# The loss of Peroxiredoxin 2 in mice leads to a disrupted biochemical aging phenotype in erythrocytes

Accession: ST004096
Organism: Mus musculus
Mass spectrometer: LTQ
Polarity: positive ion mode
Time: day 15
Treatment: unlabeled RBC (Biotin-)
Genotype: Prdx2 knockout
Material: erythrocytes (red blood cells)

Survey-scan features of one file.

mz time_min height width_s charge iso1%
804.8 6.36 3.5e4 4 - -
254.1 6.36 2.8e4 8 - -
271.1 6.36 2.8e4 13 - -
233.1 6.36 2.6e4 22 - -
296.0 6.36 2.5e4 18 - -
225.1 6.36 2.5e4 12 - -
228.1 6.36 2.4e4 4 - -
253.1 6.36 2.3e4 14 - -
241.1 6.36 2.2e4 11 - -
159.1 6.36 2.2e4 27 - -
160.1 6.36 1.9e4 14 - -
314.2 6.36 1.9e4 21 - -
312.1 6.36 1.8e4 6 - -
334.3 6.36 1.1e4 2 - -
379.1 6.36 9.7e3 4 - -
227.1 6.37 2.5e4 11 - -
285.1 6.37 2.3e4 13 - -
349.4 6.37 1.4e4 1 - -
434.1 6.37 1.1e4 4 - -
431.7 6.37 1.0e4 2 - -
309.0 6.38 2.9e4 9 - -
259.2 6.38 2.4e4 17 - -
326.3 6.38 1.9e4 6 - -
803.5 6.38 1.8e4 2 - -
366.5 6.38 1.4e4 3 - -
436.1 6.38 8.0e3 3 - -
366.2 6.38 1.1e4 3 - -
381.1 6.38 7.6e3 3 - -
295.0 6.39 3.1e4 12 - -
370.4 6.39 2.6e4 17 - -
468.8 6.39 1.5e4 15 - -
341.3 6.39 1.3e4 8 - -
365.2 6.39 9.2e3 7 - -
183.1 6.39 4.6e4 22 - -
146.2 6.39 2.6e4 22 - -
162.1 6.39 2.6e4 22 - -
156.2 6.39 1.5e4 13 - -
425.3 6.39 1.1e4 4 - -
805.3 6.40 6.1e4 3 - -
170.1 6.40 4.5e4 22 - -
